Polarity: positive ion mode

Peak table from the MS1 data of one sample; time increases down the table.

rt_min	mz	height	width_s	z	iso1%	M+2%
16.04	532.481	1.1e2	7	-	-	-
16.04	511.494	9.2e1	17	-	-	-
16.04	447.360	9.0e1	36	-	-	-
16.04	459.361	8.4e1	3	-	-	-
16.04	607.589	8.3e1	4	-	-	-
16.04	291.252	6.4e1	14	-	-	-
16.04	462.397	6.0e1	8	-	-	-
16.04	541.546	5.9e1	9	-	-	-
16.05	616.574	1.3e2	32	-	-	-
16.05	656.566	9.0e1	3	-	-	-
16.05	463.383	8.3e1	3	-	-	-
16.05	499.403	8.2e1	4	-	-	-
16.05	515.419	7.8e1	10	-	-	-
16.05	555.445	7.3e1	7	-	-	-
16.05	623.519	5.2e1	5	-	-	-
16.05	382.328	3.6e1	6	-	-	-
16.06	563.525	1.2e2	12	-	-	-
16.06	662.653	8.2e1	23	-	-	-
16.06	450.399	7.4e1	4	-	-	-
16.06	616.459	6.8e1	6	-	-	-
16.06	402.290	4.2e1	5	-	-	-
16.06	745.568	3.7e1	8	-	-	-
16.06	310.814	1.0e2	5	-	-	-
16.06	509.467	1.0e2	5	-	-	-
16.06	628.569	9.3e1	8	-	-	-
16.06	581.579	9.3e1	4	-	-	-
16.06	437.376	8.4e1	20	-	-	-
16.06	375.270	3.8e1	5	-	-	-
16.07	535.483	1.3e2	7	-	-	-
16.07	681.453	9.2e1	4	1	38	-
16.07	613.525	8.9e1	7	-	-	-
16.07	596.613	7.4e1	3	-	-	-
16.07	444.340	5.0e1	6	-	-	-
16.07	393.310	4.8e1	5	-	-	-
16.07	583.602	4.2e1	5	-	-	-
16.07	378.308	4.2e1	3	-	-	-
16.08	512.413	1.2e2	12	-	-	-
16.08	466.419	1.0e2	11	-	-	-
16.08	644.600	9.9e1	7	-	-	-
16.08	746.568	9.2e1	21	-	-	-
16.08	681.442	8.9e1	6	-	-	-
16.08	674.642	7.0e1	7	-	-	-
16.08	597.492	6.2e1	5	-	-	-
16.08	471.363	6.2e1	3	-	-	-
16.08	367.314	5.6e1	4	-	-	-
16.08	434.359	4.4e1	4	-	-	-
16.09	604.567	1.3e2	6	-	-	-
16.09	521.473	1.1e2	24	-	-	-
16.09	426.394	1.0e2	8	-	-	-
16.09	507.464	8.9e1	4	-	-	-
16.09	605.577	8.8e1	6	-	-	-
16.09	501.400	7.4e1	5	-	-	-
16.09	200.164	7.4e1	6	-	-	-
16.09	182.962	6.1e1	19	-	-	-
16.09	141.986	4.9e1	6	-	-	-
16.09	527.534	4.8e1	14	-	-	-
16.09	472.376	4.3e1	8	-	-	-
16.09	742.608	4.0e1	2	-	-	-
16.10	646.622	9.1e1	29	-	-	-
16.10	475.393	8.8e1	23	-	-	-
16.10	448.379	7.8e1	14	-	-	-
16.10	464.411	7.2e1	8	-	-	-
16.10	399.304	7.2e1	6	-	-	-
16.10	409.347	7.0e1	4	-	-	-
16.10	502.414	6.0e1	5	-	-	-
16.10	678.677	5.8e1	5	-	-	-
16.10	541.552	5.5e1	10	-	-	-
16.10	419.331	5.3e1	16	-	-	-
16.10	294.286	4.9e1	3	-	-	-
16.10	412.391	4.1e1	4	-	-	-
16.10	215.124	3.5e1	4	-	-	-
16.11	447.366	8.9e1	4	-	-	-
16.11	660.635	8.4e1	15	-	-	-
16.11	380.331	8.2e1	8	-	-	-
16.11	411.356	7.9e1	5	-	-	-
16.11	649.629	5.4e1	10	-	-	-
16.11	353.288	4.5e1	4	-	-	-
16.12	422.370	8.8e1	7	-	-	-
16.12	475.399	8.7e1	5	-	-	-
16.12	435.360	8.3e1	4	-	-	-
16.12	517.438	8.2e1	6	-	-	-
16.12	476.409	7.6e1	19	-	-	-
16.12	462.389	6.3e1	10	-	-	-
16.12	672.517	5.1e1	3	-	-	-
16.12	366.317	1.1e2	35	-	-	-
16.12	492.441	1.0e2	15	-	-	-
16.12	607.580	1.0e2	8	-	-	-
16.12	544.476	8.6e1	13	-	-	-
16.12	633.598	6.7e1	7	-	-	-
16.12	470.466	5.6e1	6	-	-	-
16.12	663.472	5.2e1	6	-	-	-
16.12	542.557	4.7e1	4	-	-	-
16.12	382.333	4.4e1	6	-	-	-
16.12	420.345	3.5e1	5	-	-	-
16.13	485.388	1.0e2	5	-	-	-
16.13	459.352	1.0e2	7	-	-	-
16.13	525.510	9.3e1	16	-	-	-
16.13	415.309	7.1e1	6	-	-	-
16.13	540.433	6.6e1	12	-	-	-
16.13	647.626	5.6e1	4	-	-	-
16.13	514.531	3.5e1	5	-	-	-
16.14	380.322	9.4e1	18	-	-	-
16.14	526.529	9.3e1	3	-	-	-
16.14	593.575	9.1e1	4	-	-	-
16.15	540.543	1.2e2	8	-	-	-
16.15	547.490	1.0e2	10	-	-	-
16.15	519.460	9.6e1	8	-	-	-
16.15	505.444	9.4e1	36	-	-	-
16.15	662.644	7.5e1	12	-	-	-
16.15	621.607	7.1e1	4	-	-	-
16.15	555.454	6.4e1	3	-	-	-
16.15	569.583	6.1e1	5	-	-	-
16.15	651.649	5.2e1	9	-	-	-
16.15	352.305	4.8e1	4	-	-	-
16.15	500.518	3.6e1	8	-	-	-
16.16	602.551	1.3e2	5	-	-	-
16.16	391.289	9.3e1	5	-	-	-
16.16	659.527	8.2e1	5	-	-	-
16.16	596.605	7.9e1	16	-	-	-
16.16	698.604	6.2e1	5	-	-	-
16.16	149.023	6.2e1	50	-	-	-
16.16	747.567	5.5e1	6	-	-	-
16.16	716.555	5.4e1	4	-	-	-
16.16	412.378	4.5e1	5	-	-	-
16.16	223.987	4.5e1	16	-	-	-
16.16	528.544	4.1e1	6	-	-	-
16.16	406.342	4.1e1	9	-	-	-
16.16	686.188	3.8e1	5	-	-	-
16.16	704.700	3.7e1	8	-	-	-
16.16	403.303	3.7e1	5	-	-	-
16.17	554.562	1.3e2	7	-	-	-
16.17	561.498	1.2e2	3	-	-	-
16.17	574.532	1.2e2	7	-	-	-
16.17	557.465	1.1e2	6	-	-	-
16.17	447.360	9.1e1	4	-	-	-
16.17	501.404	8.4e1	7	-	-	-
16.17	624.638	7.1e1	4	-	-	-
16.17	633.608	6.8e1	6	-	-	-
16.17	223.992	4.5e1	4	-	-	-
16.17	442.430	4.2e1	6	-	-	-
16.18	435.365	1.0e2	22	-	-	-
16.18	489.402	9.8e1	3	-	-	-
16.18	527.425	9.3e1	5	-	-	-
16.18	450.391	8.4e1	10	-	-	-
16.18	484.488	7.3e1	25	-	-	-
16.18	635.595	7.1e1	6	-	-	-
16.18	433.349	6.5e1	9	-	-	-
16.18	725.608	4.7e1	4	-	-	-
16.18	542.437	1.3e2	11	-	-	-
16.18	556.454	1.3e2	11	-	-	-
16.18	567.555	1.2e2	5	-	-	-
16.18	423.354	1.1e2	25	-	-	-
16.18	582.590	1.0e2	6	-	-	-
16.18	479.418	9.3e1	3	-	-	-
16.18	439.387	8.0e1	11	-	-	-
16.18	397.331	5.9e1	8	-	-	-
16.18	322.291	4.8e1	7	-	-	-
16.18	702.691	3.8e1	9	-	-	-
16.19	622.617	1.1e2	4	-	-	-
16.19	565.532	1.1e2	4	-	-	-
16.19	545.465	1.0e2	8	-	-	-
16.19	543.442	9.9e1	14	-	-	-
16.19	539.524	9.1e1	5	-	-	-
16.19	217.105	7.6e1	39	-	-	-
16.19	273.165	7.5e1	4	-	-	-
16.19	644.611	6.9e1	13	-	-	-
16.19	429.313	6.8e1	6	-	-	-
16.19	378.311	4.1e1	4	-	-	-
16.19	635.428	3.9e1	5	-	-	-
16.20	602.561	1.3e2	12	-	-	-
16.20	579.555	1.1e2	34	-	-	-
16.20	464.415	8.2e1	22	-	-	-
16.20	668.602	7.2e1	4	-	-	-
16.20	268.228	7.2e1	6	-	-	-
16.20	251.191	6.6e1	7	-	-	-
16.20	502.429	6.6e1	6	-	-	-
16.20	355.290	5.8e1	33	-	-	-
16.20	392.307	5.4e1	6	-	-	-
16.20	413.283	5.3e1	6	-	-	-
16.20	365.287	5.3e1	6	-	-	-
16.20	672.644	5.2e1	9	-	-	-
16.21	496.470	1.3e2	11	-	-	-
16.21	563.514	1.1e2	5	-	-	-
16.21	338.336	9.4e1	3	-	-	-
16.21	467.414	9.0e1	6	-	-	-
16.21	399.310	8.9e1	5	-	-	-
16.21	268.223	7.7e1	5	-	-	-
16.21	555.565	6.6e1	9	-	-	-
16.21	638.657	6.0e1	7	-	-	-
16.21	402.291	5.3e1	6	-	-	-
16.22	648.622	9.9e1	6	-	-	-
16.22	505.446	8.8e1	6	-	-	-
16.22	453.400	8.3e1	7	-	-	-
16.22	684.596	8.3e1	9	-	-	-
16.22	421.347	7.7e1	9	-	-	-
16.22	409.352	5.7e1	4	-	-	-
16.22	102.087	5.0e1	5	-	-	-
16.22	565.436	4.9e1	4	-	-	-
16.22	352.303	4.8e1	2	-	-	-
16.23	519.454	1.0e2	14	-	-	-
